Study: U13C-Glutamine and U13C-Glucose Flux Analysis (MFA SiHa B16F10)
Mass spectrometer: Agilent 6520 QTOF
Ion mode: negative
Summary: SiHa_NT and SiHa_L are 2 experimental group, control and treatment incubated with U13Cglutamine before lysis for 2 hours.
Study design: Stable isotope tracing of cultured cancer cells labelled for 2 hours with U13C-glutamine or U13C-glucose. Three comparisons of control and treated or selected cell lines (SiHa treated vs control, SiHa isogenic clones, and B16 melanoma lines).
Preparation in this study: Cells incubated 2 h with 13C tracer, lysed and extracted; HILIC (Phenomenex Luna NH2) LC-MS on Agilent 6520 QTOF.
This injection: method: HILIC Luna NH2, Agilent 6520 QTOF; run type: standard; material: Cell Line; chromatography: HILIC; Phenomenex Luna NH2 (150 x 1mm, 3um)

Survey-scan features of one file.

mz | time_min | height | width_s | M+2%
435.848 | 24.97 | 1.5e3 | 65 | -
505.817 | 24.97 | 1.2e3 | 22 | -
929.585 | 24.97 | 1.1e3 | 68 | -
416.824 | 24.99 | 3.0e3 | 61 | -
334.937 | 24.99 | 2.3e3 | 56 | -
338.898 | 24.99 | 1.8e3 | 74 | -
610.736 | 24.99 | 1.4e3 | 113 | -
705.994 | 24.99 | 1.2e3 | 64 | -
257.953 | 24.99 | 1.2e3 | 13 | -
215.916 | 25.04 | 2.1e3 | 4 | -
417.840 | 25.04 | 1.3e3 | 26 | -
928.581 | 25.04 | 1.3e3 | 56 | -
335.846 | 25.06 | 1.1e3 | 11 | -
495.797 | 25.09 | 1.3e3 | 25 | -
347.012 | 25.09 | 1.1e3 | 18 | -
337.899 | 25.11 | 2.5e3 | 128 | -
257.956 | 25.12 | 1.2e3 | 5 | -
505.815 | 25.12 | 1.2e3 | 9 | -
982.996 | 25.17 | 1.9e3 | 52 | -
956.979 | 25.19 | 2.9e3 | 213 | -
257.070 | 25.19 | 2.3e3 | 60 | -
394.906 | 25.19 | 2.0e3 | 79 | -
495.803 | 25.21 | 1.2e3 | 19 | -
335.903 | 25.22 | 2.5e3 | 25 | -
277.879 | 25.22 | 1.7e3 | 54 | -
511.812 | 25.22 | 1.5e3 | 46 | -
340.877 | 25.22 | 1.4e3 | 94 | -
612.783 | 25.22 | 1.1e3 | 7 | -
198.902 | 25.24 | 1.9e3 | 217 | -
561.736 | 25.27 | 1.5e3 | 190 | -
477.817 | 25.27 | 1.2e3 | 39 | -
505.818 | 25.29 | 1.2e3 | 49 | -
197.904 | 25.32 | 1.9e3 | 31 | -
317.927 | 25.34 | 1.1e3 | 39 | -
441.802 | 25.36 | 1.6e3 | 44 | -
806.994 | 25.37 | 1.1e3 | 56 | -
323.866 | 25.42 | 1.2e3 | 24 | -
555.777 | 25.46 | 1.5e3 | 16 | -
968.011 | 25.49 | 3.0e3 | 65 | -
197.902 | 25.49 | 1.9e3 | 32 | -
373.041 | 25.49 | 1.6e3 | 15 | -
441.799 | 25.49 | 1.4e3 | 8 | -
870.615 | 25.49 | 1.1e3 | 80 | -
888.623 | 25.51 | 1.5e3 | 112 | -
395.878 | 25.52 | 1.5e3 | 23 | -
555.775 | 25.52 | 1.3e3 | 16 | -
416.821 | 25.54 | 2.6e3 | 17 | -
887.614 | 25.54 | 1.3e3 | 7 | -
506.816 | 25.54 | 1.2e3 | 13 | -
692.709 | 25.54 | 1.2e3 | 59 | -
339.878 | 25.56 | 1.2e3 | 10 | -
674.708 | 25.59 | 1.2e3 | 13 | -
888.631 | 25.61 | 1.1e3 | 13 | -
448.844 | 25.64 | 1.5e3 | 14 | -
535.806 | 25.64 | 1.4e3 | 23 | -
999.925 | 25.67 | 1.9e3 | 115 | -
690.719 | 25.69 | 3.1e3 | 8 | -
632.748 | 25.69 | 2.3e3 | 7 | -
332.001 | 25.69 | 1.4e3 | 54 | -
751.677 | 25.72 | 2.1e3 | 56 | -
441.802 | 25.72 | 1.7e3 | 78 | -
536.808 | 25.74 | 1.2e3 | 53 | -
283.973 | 25.74 | 1.2e3 | 10 | -
313.987 | 25.76 | 2.5e3 | 49 | -
381.835 | 25.76 | 2.0e3 | 79 | -
285.049 | 25.76 | 1.2e3 | 10 | -
277.878 | 25.79 | 1.8e3 | 36 | -
806.991 | 25.79 | 1.3e3 | 74 | -
416.826 | 25.82 | 2.5e3 | 14 | -
391.966 | 25.84 | 2.6e3 | 41 | -
623.202 | 25.84 | 1.3e3 | 18 | -
506.815 | 25.84 | 1.2e3 | 54 | -
422.991 | 25.86 | 2.1e3 | 18 | -
338.895 | 25.86 | 1.7e3 | 12 | -
277.881 | 25.86 | 1.4e3 | 11 | -
322.867 | 25.87 | 2.0e3 | 57 | -
392.960 | 25.87 | 1.6e3 | 19 | -
216.911 | 25.89 | 1.9e3 | 26 | -
705.990 | 25.91 | 1.2e3 | 32 | -
322.870 | 25.92 | 1.8e3 | 6 | -
886.630 | 25.92 | 1.6e3 | 8 | -
454.876 | 25.92 | 1.1e3 | 18 | -
338.900 | 25.94 | 1.4e3 | 4 | -
356.859 | 25.96 | 2.8e3 | 5 | -
511.811 | 25.97 | 1.4e3 | 44 | -
535.812 | 26.01 | 1.3e3 | 50 | -
283.971 | 26.01 | 1.3e3 | 33 | -
156.946 | 26.02 | 1.2e3 | 154 | -
888.620 | 26.04 | 1.3e3 | 22 | -
999.928 | 26.06 | 1.8e3 | 9 | -
257.068 | 26.06 | 1.7e3 | 4 | -
258.926 | 26.06 | 1.5e3 | 8 | -
691.713 | 26.06 | 1.5e3 | 54 | -
434.832 | 26.07 | 3.0e3 | 28 | -
435.845 | 26.07 | 1.3e3 | 12 | -
246.941 | 26.09 | 1.6e3 | 143 | -
502.769 | 26.12 | 1.2e3 | 35 | -
257.071 | 26.14 | 1.9e3 | 22 | -
997.019 | 26.16 | 2.6e3 | 138 | -
555.778 | 26.16 | 1.4e3 | 33 | -
435.852 | 26.17 | 1.2e3 | 9 | -
330.012 | 26.17 | 1.2e3 | 35 | -
683.172 | 26.21 | 1.1e3 | 86 | -
394.901 | 26.24 | 1.7e3 | 10 | -
314.903 | 26.26 | 2.2e3 | 29 | -
1001.924 | 26.26 | 2.0e3 | 151 | -
495.800 | 26.26 | 1.1e3 | 32 | -
674.706 | 26.27 | 1.2e3 | 61 | -
536.803 | 26.27 | 1.2e3 | 9 | -
632.744 | 26.29 | 2.8e3 | 185 | -
435.846 | 26.31 | 1.3e3 | 13 | -
510.889 | 26.32 | 1.5e3 | 14 | -
887.621 | 26.32 | 1.2e3 | 10 | -
477.819 | 26.32 | 1.2e3 | 47 | -
395.877 | 26.44 | 1.8e3 | 40 | -
246.940 | 26.47 | 1.3e3 | 14 | -
258.925 | 26.49 | 1.7e3 | 10 | -
623.202 | 26.49 | 1.4e3 | 46 | -
928.581 | 26.49 | 1.2e3 | 78 | -
395.883 | 26.51 | 1.6e3 | 7 | -
355.028 | 26.52 | 1.1e3 | 9 | -
448.846 | 26.54 | 1.7e3 | 55 | -
473.851 | 26.54 | 1.6e3 | 5 | -
340.879 | 26.54 | 1.3e3 | 11 | -
623.211 | 26.54 | 1.2e3 | 10 | -
277.881 | 26.57 | 1.6e3 | 12 | -
435.850 | 26.59 | 1.2e3 | 7 | -
257.870 | 26.59 | 1.1e3 | 56 | -
314.985 | 26.61 | 1.9e3 | 29 | -
482.958 | 26.61 | 1.8e3 | 145 | -
512.804 | 26.61 | 1.1e3 | 44 | -
511.814 | 26.64 | 1.6e3 | 27 | -
285.046 | 26.64 | 1.5e3 | 27 | -
313.987 | 26.66 | 2.6e3 | 30 | -
946.594 | 26.66 | 1.1e3 | 20 | -
271.085 | 26.67 | 1.7e3 | 112 | -
417.830 | 26.67 | 1.1e3 | 10 | -
983.003 | 26.69 | 1.5e3 | 6 | -
452.931 | 26.69 | 1.2e3 | 161 | -
216.912 | 26.71 | 2.1e3 | 80 | -
257.066 | 26.71 | 1.9e3 | 8 | -
197.903 | 26.72 | 2.2e3 | 92 | -
277.880 | 26.72 | 1.8e3 | 21 | -
236.922 | 26.72 | 1.5e3 | 100 | -
448.847 | 26.74 | 1.9e3 | 65 | -
691.708 | 26.74 | 1.8e3 | 14 | -
811.646 | 26.74 | 1.8e3 | 93 | -
476.836 | 26.74 | 1.5e3 | 9 | -
888.627 | 26.74 | 1.3e3 | 24 | -
254.945 | 26.74 | 1.1e3 | 20 | -
215.912 | 26.77 | 2.2e3 | 8 | -
193.052 | 26.77 | 1.3e3 | 12 | -
215.914 | 26.79 | 2.6e3 | 74 | -
766.689 | 26.79 | 1.5e3 | 182 | -
673.705 | 26.81 | 2.2e3 | 238 | -
346.012 | 26.81 | 2.0e3 | 13 | -
886.622 | 26.84 | 2.1e3 | 36 | -
198.902 | 26.84 | 1.8e3 | 107 | -
156.945 | 26.84 | 1.4e3 | 80 | -
888.614 | 26.84 | 1.4e3 | 15 | -
512.805 | 26.84 | 1.2e3 | 35 | -
394.904 | 26.86 | 2.5e3 | 83 | -
535.811 | 26.86 | 1.8e3 | 19 | -
406.978 | 26.87 | 1.3e3 | 39 | -
452.926 | 26.87 | 1.1e3 | 18 | -
869.612 | 26.89 | 1.4e3 | 52 | -
555.776 | 26.89 | 1.4e3 | 14 | -
399.835 | 26.91 | 2.0e3 | 11 | -
155.947 | 26.91 | 1.7e3 | 116 | -
343.940 | 26.91 | 1.1e3 | 24 | -
375.862 | 26.91 | 1.1e3 | 20 | -
314.902 | 26.92 | 2.9e3 | 58 | -
314.982 | 26.92 | 2.1e3 | 25 | -
887.623 | 26.92 | 1.5e3 | 92 | -
752.675 | 26.94 | 1.5e3 | 93 | -
623.199 | 26.94 | 1.5e3 | 13 | -
318.916 | 26.94 | 1.3e3 | 15 | -
313.986 | 26.96 | 3.0e3 | 85 | -
968.018 | 26.96 | 2.2e3 | 9 | -
868.614 | 26.96 | 1.6e3 | 241 | -
510.890 | 26.96 | 1.5e3 | 11 | -
435.847 | 26.96 | 1.2e3 | 9 | -
355.024 | 26.96 | 1.1e3 | 8 | -
346.014 | 26.97 | 2.4e3 | 32 | -
506.818 | 26.97 | 1.3e3 | 58 | -
477.821 | 26.97 | 1.2e3 | 13 | -
533.814 | 26.97 | 1.2e3 | 74 | -
457.835 | 26.97 | 1.2e3 | 41 | -
929.579 | 26.97 | 1.1e3 | 64 | -
332.997 | 26.97 | 1.1e3 | 49 | -
594.779 | 26.99 | 2.2e3 | 99 | -
555.782 | 26.99 | 1.4e3 | 14 | -
1006.559 | 26.99 | 1.3e3 | 122 | -
339.887 | 26.99 | 1.1e3 | 28 | -
363.828 | 27.01 | 2.1e3 | 14 | -
691.716 | 27.01 | 1.7e3 | 46 | -
888.626 | 27.01 | 1.6e3 | 31 | -
278.928 | 27.01 | 1.3e3 | 17 | -
812.646 | 27.01 | 1.3e3 | 101 | -
258.919 | 27.02 | 2.5e3 | 9 | -
476.841 | 27.02 | 2.4e3 | 86 | -
766.691 | 27.02 | 1.4e3 | 27 | -
928.580 | 27.02 | 1.3e3 | 49 | -
417.840 | 27.02 | 1.2e3 | 44 | -
510.886 | 27.04 | 1.6e3 | 35 | -
870.614 | 27.04 | 1.4e3 | 46 | -
505.818 | 27.04 | 1.3e3 | 89 | -
751.679 | 27.06 | 2.4e3 | 88 | -
290.058 | 27.06 | 1.9e3 | 19 | -
277.878 | 27.06 | 1.9e3 | 38 | -
317.927 | 27.06 | 1.6e3 | 42 | -
257.870 | 27.06 | 1.1e3 | 45 | -
406.981 | 27.07 | 1.3e3 | 25 | -
495.803 | 27.07 | 1.2e3 | 25 | -
398.864 | 27.09 | 2.4e3 | 73 | -
606.902 | 27.09 | 1.8e3 | 17 | -
548.935 | 27.09 | 1.1e3 | 23 | -
338.897 | 27.11 | 2.7e3 | 94 | -
610.735 | 27.11 | 1.4e3 | 63 | -
709.184 | 27.11 | 1.3e3 | 25 | -
640.709 | 27.11 | 1.1e3 | 51 | -
395.877 | 27.12 | 2.5e3 | 41 | -
612.780 | 27.14 | 1.8e3 | 52 | -
501.766 | 27.14 | 1.7e3 | 8 | -
547.935 | 27.14 | 1.7e3 | 19 | -
674.709 | 27.14 | 1.3e3 | 49 | -
946.590 | 27.14 | 1.2e3 | 48 | -
596.770 | 27.14 | 1.1e3 | 14 | -
410.993 | 27.16 | 2.9e3 | 15 | -
456.835 | 27.16 | 2.5e3 | 61 | -
633.750 | 27.16 | 1.1e3 | 36 | -
331.999 | 27.19 | 1.8e3 | 92 | -
417.833 | 27.19 | 1.2e3 | 14 | -
468.957 | 27.19 | 1.1e3 | 27 | -
423.991 | 27.21 | 1.2e3 | 45 | -
458.831 | 27.21 | 1.2e3 | 35 | -
389.980 | 27.21 | 1.2e3 | 26 | -
314.984 | 27.22 | 1.9e3 | 22 | -
257.958 | 27.22 | 1.8e3 | 47 | -
281.249 | 27.22 | 1.1e3 | 15 | -
632.204 | 27.22 | 1.1e3 | 19 | -
258.923 | 27.24 | 2.3e3 | 9 | -
473.846 | 27.24 | 2.0e3 | 87 | -
571.240 | 27.24 | 1.8e3 | 34 | -
395.881 | 27.26 | 2.6e3 | 13 | -
258.927 | 27.26 | 2.3e3 | 18 | -
512.801 | 27.26 | 1.3e3 | 43 | -
343.940 | 27.27 | 1.5e3 | 55 | -
705.993 | 27.27 | 1.1e3 | 53 | -
477.821 | 27.29 | 1.5e3 | 23 | -
318.911 | 27.29 | 1.2e3 | 9 | -
536.808 | 27.31 | 2.0e3 | 74 | -
340.880 | 27.31 | 1.9e3 | 9 | -
555.780 | 27.31 | 1.2e3 | 7 | -
452.927 | 27.31 | 1.2e3 | 7 | -
323.865 | 27.31 | 1.1e3 | 25 | -
196.991 | 27.31 | 1.1e3 | 25 | -
354.026 | 27.31 | 1.1e3 | 8 | -
504.817 | 27.32 | 2.9e3 | 65 | -
257.076 | 27.32 | 2.3e3 | 9 | -
535.811 | 27.32 | 2.2e3 | 14 | -
255.234 | 27.32 | 1.6e3 | 39 | -
454.874 | 27.32 | 1.6e3 | 19 | -
752.682 | 27.32 | 1.5e3 | 25 | -
471.293 | 27.32 | 1.2e3 | 14 | -
389.983 | 27.34 | 1.3e3 | 25 | -
335.848 | 27.34 | 1.2e3 | 5 | -
155.948 | 27.36 | 1.7e3 | 38 | -
257.955 | 27.36 | 1.5e3 | 6 | -
555.786 | 27.37 | 1.5e3 | 6 | -
501.769 | 27.39 | 2.0e3 | 63 | -
246.941 | 27.39 | 1.5e3 | 17 | -
332.992 | 27.39 | 1.2e3 | 4 | -
340.876 | 27.41 | 2.2e3 | 5 | -
318.918 | 27.41 | 1.4e3 | 14 | -
533.810 | 27.41 | 1.3e3 | 37 | -
278.930 | 27.41 | 1.3e3 | 27 | -
317.925 | 27.42 | 1.4e3 | 10 | -
555.776 | 27.42 | 1.3e3 | 9 | -
265.148 | 27.44 | 2.7e3 | 13 | -
373.040 | 27.44 | 1.6e3 | 7 | -
502.769 | 27.44 | 1.2e3 | 82 | -
373.950 | 27.46 | 1.3e3 | 6 | -
423.996 | 27.46 | 1.2e3 | 5 | -
408.986 | 27.47 | 1.9e3 | 18 | -
254.945 | 27.47 | 1.4e3 | 20 | -
485.253 | 27.47 | 1.2e3 | 9 | -
475.842 | 27.51 | 2.6e3 | 45 | -
624.204 | 27.51 | 1.2e3 | 44 | -
599.326 | 27.52 | 2.4e3 | 7 | -
197.903 | 27.54 | 1.7e3 | 44 | -
546.226 | 27.56 | 1.7e3 | 35 | -
535.808 | 27.56 | 1.6e3 | 47 | -
197.905 | 27.56 | 1.4e3 | 13 | -
465.125 | 27.57 | 2.6e3 | 17 | -
373.047 | 27.57 | 1.4e3 | 6 | -
452.932 | 27.57 | 1.4e3 | 28 | -
603.068 | 27.59 | 2.5e3 | 27 | 34
482.958 | 27.59 | 2.3e3 | 136 | -
423.992 | 27.59 | 1.5e3 | 28 | -
465.122 | 27.61 | 2.8e3 | 18 | -
322.866 | 27.61 | 2.6e3 | 114 | -
155.945 | 27.61 | 1.6e3 | 12 | -
417.833 | 27.61 | 1.1e3 | 9 | -
363.825 | 27.62 | 3.0e3 | 105 | -
346.016 | 27.62 | 2.1e3 | 120 | -
550.982 | 27.62 | 1.4e3 | 7 | -
361.949 | 27.62 | 1.2e3 | 84 | -
958.979 | 27.62 | 1.2e3 | 45 | -
372.036 | 27.62 | 1.1e3 | 7 | -
441.133 | 27.64 | 1.5e3 | 23 | -
477.821 | 27.64 | 1.3e3 | 32 | -
605.199 | 27.64 | 1.2e3 | 20 | -
550.986 | 27.64 | 1.2e3 | 9 | -
246.939 | 27.64 | 1.1e3 | 59 | -
806.987 | 27.66 | 2.0e3 | 13 | -
1040.045 | 27.66 | 1.9e3 | 8 | -
405.980 | 27.66 | 1.8e3 | 12 | -
705.993 | 27.66 | 1.4e3 | 15 | -
631.210 | 27.66 | 1.3e3 | 12 | -
982.996 | 27.67 | 2.1e3 | 141 | -
663.034 | 27.67 | 1.7e3 | 28 | 42
572.238 | 27.67 | 1.2e3 | 18 | -
313.990 | 27.69 | 2.8e3 | 21 | -
395.879 | 27.69 | 2.0e3 | 27 | -
314.988 | 27.69 | 2.0e3 | 19 | -
283.972 | 27.69 | 1.9e3 | 118 | -
405.156 | 27.69 | 1.9e3 | 26 | -
546.222 | 27.69 | 1.7e3 | 14 | -
423.794 | 27.69 | 1.2e3 | 96 | -
381.835 | 27.71 | 2.3e3 | 85 | -
451.935 | 27.71 | 1.8e3 | 44 | -
510.893 | 27.71 | 1.4e3 | 25 | -
497.313 | 27.71 | 1.1e3 | 9 | -
391.964 | 27.72 | 2.9e3 | 15 | -
271.084 | 27.72 | 1.6e3 | 8 | -
407.991 | 27.72 | 1.2e3 | 62 | -
429.200 | 27.72 | 1.1e3 | 32 | -
545.105 | 27.74 | 1.7e3 | 22 | -
392.964 | 27.76 | 2.3e3 | 196 | -
456.837 | 27.76 | 1.8e3 | 57 | -
389.979 | 27.76 | 1.3e3 | 11 | -
207.069 | 27.76 | 1.3e3 | 92 | -
1040.032 | 27.77 | 1.7e3 | 10 | -
684.170 | 27.77 | 1.1e3 | 18 | -
173.960 | 27.79 | 2.7e3 | 7 | -
406.978 | 27.79 | 1.2e3 | 46 | -
751.686 | 27.79 | 1.2e3 | 16 | -
317.928 | 27.81 | 1.6e3 | 35 | -
349.029 | 27.81 | 1.4e3 | 9 | -
193.054 | 27.82 | 1.8e3 | 200 | -
373.046 | 27.82 | 1.4e3 | 19 | -
242.103 | 27.82 | 1.4e3 | 19 | -
397.868 | 27.84 | 1.8e3 | 12 | -
286.912 | 27.84 | 1.8e3 | 77 | -
441.801 | 27.84 | 1.8e3 | 89 | -
340.876 | 27.84 | 1.7e3 | 39 | -
332.000 | 27.84 | 1.6e3 | 56 | -
330.014 | 27.84 | 1.3e3 | 106 | -
347.011 | 27.84 | 1.2e3 | 27 | -
1040.044 | 27.86 | 1.8e3 | 15 | -
258.957 | 27.86 | 1.4e3 | 9 | -
561.735 | 27.86 | 1.3e3 | 50 | -
314.905 | 27.87 | 1.6e3 | 7 | -
391.967 | 27.89 | 3.1e3 | 259 | -
271.087 | 27.89 | 1.5e3 | 27 | -
536.808 | 27.89 | 1.2e3 | 21 | -
612.779 | 27.89 | 1.2e3 | 15 | -
277.880 | 27.89 | 1.2e3 | 18 | -
631.744 | 27.91 | 2.3e3 | 43 | -
451.934 | 27.91 | 1.7e3 | 59 | -
454.867 | 27.91 | 1.5e3 | 14 | -
601.336 | 27.91 | 1.3e3 | 9 | -
624.204 | 27.91 | 1.2e3 | 11 | -
257.071 | 27.92 | 2.5e3 | 40 | -
196.993 | 27.92 | 1.3e3 | 47 | -
452.929 | 27.92 | 1.3e3 | 55 | -
406.976 | 27.92 | 1.2e3 | 8 | -
193.056 | 27.94 | 1.5e3 | 29 | -
315.254 | 27.94 | 1.5e3 | 67 | -
323.867 | 27.94 | 1.2e3 | 35 | -
571.243 | 27.96 | 2.4e3 | 43 | -
215.914 | 27.96 | 1.2e3 | 35 | -
469.215 | 27.97 | 2.8e3 | 16 | -
607.173 | 27.97 | 1.4e3 | 10 | -
394.907 | 27.99 | 2.8e3 | 51 | -
605.191 | 28.01 | 1.4e3 | 26 | -
454.872 | 28.01 | 1.4e3 | 10 | -
343.940 | 28.01 | 1.2e3 | 58 | -
423.793 | 28.02 | 1.4e3 | 61 | -
494.796 | 28.04 | 2.0e3 | 14 | -
258.923 | 28.04 | 1.7e3 | 5 | -
235.923 | 28.04 | 1.6e3 | 35 | -
806.994 | 28.04 | 1.2e3 | 34 | -
391.964 | 28.06 | 2.9e3 | 26 | -
497.303 | 28.06 | 1.3e3 | 11 | -
334.938 | 28.09 | 2.3e3 | 86 | -
475.842 | 28.09 | 1.8e3 | 18 | -
395.878 | 28.09 | 1.7e3 | 10 | -
155.947 | 28.09 | 1.6e3 | 83 | -
